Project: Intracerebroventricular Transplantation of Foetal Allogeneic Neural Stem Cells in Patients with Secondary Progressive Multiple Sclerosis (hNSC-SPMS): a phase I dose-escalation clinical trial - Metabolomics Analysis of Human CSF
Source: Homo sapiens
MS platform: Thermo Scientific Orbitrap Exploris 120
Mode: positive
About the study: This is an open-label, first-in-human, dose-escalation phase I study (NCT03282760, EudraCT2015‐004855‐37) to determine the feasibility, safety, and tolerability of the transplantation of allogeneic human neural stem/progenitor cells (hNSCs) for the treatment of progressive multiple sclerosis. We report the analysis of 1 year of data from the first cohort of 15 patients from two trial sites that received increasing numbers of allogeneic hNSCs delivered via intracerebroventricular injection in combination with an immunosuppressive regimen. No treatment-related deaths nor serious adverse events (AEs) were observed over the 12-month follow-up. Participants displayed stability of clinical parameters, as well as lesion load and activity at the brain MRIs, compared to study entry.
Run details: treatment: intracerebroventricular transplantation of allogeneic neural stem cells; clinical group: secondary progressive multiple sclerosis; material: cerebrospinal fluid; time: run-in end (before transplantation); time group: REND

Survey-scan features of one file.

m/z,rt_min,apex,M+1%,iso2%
494.8428,0.68,4.5e6,6,65
219.0265,0.68,3.9e6,-,-
175.0576,0.68,3.8e6,-,-
492.8458,0.68,2.8e6,7,-
188.1393,0.68,2.1e6,-,-
782.4426,0.68,1.5e6,-,-
784.4397,0.68,1.3e6,-,-
780.4455,0.68,1.3e6,-,-
670.7159,0.68,1.3e6,-,-
612.7572,0.68,1.2e6,-,-
610.7602,0.68,1.2e6,-,-
668.7188,0.68,1.2e6,-,-
151.0478,0.68,1.2e6,-,-
120.0656,0.68,1.0e6,-,-
672.7129,0.68,9.9e5,-,-
498.8369,0.68,9.1e5,-,-
162.1124,0.68,4.2e7,8,-
104.1071,0.68,1.2e7,6,-
383.1159,0.68,5.2e6,-,-
318.9698,0.68,4.4e6,7,63
188.1029,0.68,4.3e6,-,-
376.9284,0.68,3.4e6,7,97
552.8015,0.68,1.1e6,-,-
380.9225,0.68,1.0e6,-,-
114.0663,0.69,4.2e7,4,2
228.1284,0.69,1.1e6,-,-
316.1115,0.69,8.8e5,-,-
132.0768,0.69,2.3e7,4,1
74.0601,0.69,1.5e7,-,-
136.0482,0.69,5.1e6,5,2
181.0083,0.69,2.3e6,-,-
154.0587,0.69,1.8e6,-,-
249.1070,0.69,1.2e6,-,-
121.0721,0.70,6.2e6,-,-
187.0576,0.70,1.1e6,-,-
198.0872,0.70,9.1e5,-,-
177.0393,0.70,2.1e6,-,-
144.1019,0.70,1.7e6,-,-
204.1229,0.71,3.0e7,10,-
215.0161,0.71,2.5e7,7,-
236.9981,0.71,1.4e7,7,-
132.1019,0.71,1.2e7,-,-
118.0864,0.71,9.3e6,6,3
229.1546,0.71,6.6e6,12,-
169.0356,0.71,4.3e6,5,-
241.1546,0.71,4.3e6,-,-
130.0500,0.71,4.1e6,6,-
221.0032,0.71,3.3e6,-,-
247.0424,0.71,3.1e6,8,4
261.0580,0.71,2.7e6,9,-
262.1284,0.71,2.6e6,-,-
203.1390,0.71,2.3e6,10,-
258.9800,0.71,2.1e6,-,-
160.1332,0.71,2.0e6,-,-
86.0965,0.71,1.5e6,-,-
218.1386,0.71,1.3e6,-,-
439.0434,0.71,1.2e6,-,-
316.9386,0.71,1.1e6,-,-
157.0971,0.71,9.2e5,-,-
230.1862,0.71,8.8e5,-,-
173.0784,0.71,2.6e6,6,-
166.0862,0.71,2.5e6,9,-
217.1046,0.71,7.2e6,8,1
195.1227,0.72,1.0e6,7,-
261.1308,0.74,1.3e6,10,-
177.1022,0.79,2.8e6,11,-
172.9770,0.87,1.9e6,5,-
169.0356,0.89,2.2e6,6,-
150.0584,0.90,1.7e6,-,-
215.0161,0.90,2.9e7,7,1
210.0609,0.90,1.7e6,-,-
437.9729,0.90,1.7e6,24,-
129.0184,0.90,9.8e5,-,-
242.9825,0.91,1.3e6,8,-
335.9775,0.91,1.1e6,10,-
287.9801,0.91,1.0e6,8,50
177.1021,0.91,5.7e7,11,-
130.0500,0.91,3.0e6,5,-
371.1013,0.91,2.0e6,-,-
182.0811,0.92,3.0e6,11,-
331.2844,0.92,1.6e6,20,2
145.0496,0.92,8.8e5,-,-
172.9770,0.94,2.0e6,-,-
132.1020,0.99,8.2e6,0,-
86.0966,0.99,1.1e6,-,-
463.1308,1.06,8.9e5,-,-
173.0784,1.07,9.5e5,-,-
232.9801,1.12,1.2e6,5,4
99.5124,1.14,1.9e6,-,-
90.5260,1.31,9.4e5,-,-
166.0863,1.46,3.5e6,10,1
158.9613,1.53,3.2e6,2,-
186.9562,1.72,1.1e6,-,-
217.1046,1.73,3.2e6,8,-
195.1227,1.73,1.0e6,7,-
384.1151,1.74,2.3e6,14,-
207.1104,1.77,2.8e6,9,-
261.1309,1.77,1.9e7,11,-
239.1489,1.77,1.1e7,11,-
185.1284,1.77,2.9e6,9,2
